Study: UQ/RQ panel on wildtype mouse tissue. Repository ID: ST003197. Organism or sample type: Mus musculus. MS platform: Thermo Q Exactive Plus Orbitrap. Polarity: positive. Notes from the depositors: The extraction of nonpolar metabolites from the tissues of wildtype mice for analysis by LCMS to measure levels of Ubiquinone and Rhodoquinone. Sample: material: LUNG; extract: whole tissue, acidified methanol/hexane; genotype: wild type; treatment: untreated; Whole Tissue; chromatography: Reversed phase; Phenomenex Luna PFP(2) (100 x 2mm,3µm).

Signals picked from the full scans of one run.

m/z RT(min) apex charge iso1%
720.539 4.54 5.0e4 - -
793.674 4.54 4.8e4 - -
729.621 4.54 3.3e4 - -
738.655 4.54 2.8e4 - -
668.631 4.54 2.8e4 - -
864.761 4.54 2.5e4 - -
740.619 4.54 2.4e4 - -
948.763 4.54 2.2e4 - -
849.768 4.54 2.0e4 - -
845.637 4.55 5.2e4 - -
708.635 4.55 3.4e4 1 47
702.403 4.55 2.5e4 - -
694.566 4.55 2.2e4 - -
673.487 4.56 5.3e4 - -
750.664 4.56 3.6e4 - -
752.662 4.56 3.4e4 - -
696.464 4.56 3.4e4 - -
900.661 4.56 3.4e4 - -
769.616 4.56 3.2e4 - -
956.853 4.56 2.8e4 - -
878.765 4.56 2.6e4 - -
606.544 4.56 2.5e4 - -
683.550 4.56 2.2e4 - -
640.592 4.56 2.2e4 - -
667.418 4.56 2.2e4 - -
724.651 4.56 2.0e4 - -
812.643 4.57 4.4e4 - -
980.281 4.57 2.4e4 1 94
678.599 4.57 2.1e4 - -
656.548 4.57 2.0e4 - -
609.503 4.58 2.7e4 - -
663.589 4.58 2.7e4 - -
666.618 4.58 2.6e4 - -
648.586 4.58 2.0e4 - -
764.674 4.59 4.8e4 - -
671.453 4.59 4.1e4 - -
600.581 4.59 3.5e4 - -
706.628 4.59 3.5e4 - -
852.736 4.59 2.8e4 - -
824.703 4.59 2.8e4 - -
796.679 4.59 2.6e4 - -
640.579 4.59 2.4e4 - -
860.553 4.59 2.2e4 - -
607.474 4.60 5.1e4 - -
627.604 4.60 4.7e4 - -
662.598 4.60 4.3e4 - -
924.634 4.60 4.1e4 - -
968.670 4.60 3.9e4 - -
865.715 4.60 3.5e4 - -
964.802 4.60 3.2e4 - -
754.636 4.60 2.4e4 - -
689.501 4.60 2.3e4 - -
790.681 4.60 2.1e4 - -
753.480 4.61 5.5e4 - -
799.570 4.61 4.7e4 - -
726.591 4.61 3.0e4 - -
807.525 4.61 3.0e4 - -
672.532 4.61 2.5e4 - -
667.402 4.61 2.5e4 - -
642.512 4.61 2.5e4 - -
704.508 4.61 2.0e4 - -
688.400 4.62 4.6e4 - -
831.630 4.62 3.5e4 - -
631.471 4.62 3.2e4 1 40
864.743 4.62 2.4e4 - -
703.508 4.62 2.4e4 - -
864.595 4.63 3.6e4 - -
888.767 4.63 3.1e4 - -
779.682 4.63 2.3e4 - -
941.714 4.64 5.4e4 - -
720.656 4.64 3.7e4 - -
979.711 4.64 3.0e4 - -
715.584 4.64 2.7e4 - -
716.549 4.64 2.6e4 - -
729.609 4.64 2.4e4 - -
645.457 4.64 2.1e4 - -
694.460 4.64 2.1e4 - -
778.696 4.65 5.2e4 - -
676.618 4.65 4.3e4 - -
836.721 4.65 3.8e4 - -
805.575 4.65 3.5e4 - -
746.664 4.65 3.2e4 - -
990.749 4.65 2.8e4 - -
645.591 4.65 2.4e4 - -
903.583 4.66 4.8e4 - -
767.496 4.66 4.2e4 - -
930.710 4.66 4.2e4 - -
855.661 4.66 3.9e4 - -
735.523 4.66 3.3e4 - -
636.420 4.66 2.4e4 - -
600.603 4.66 2.0e4 - -
902.690 4.67 5.5e4 - -
773.554 4.67 4.9e4 - -
612.357 4.67 4.9e4 - -
899.705 4.67 4.8e4 - -
645.370 4.67 4.7e4 - -
797.528 4.67 4.5e4 - -
856.658 4.67 4.4e4 - -
865.693 4.67 4.3e4 - -
972.755 4.67 4.2e4 - -
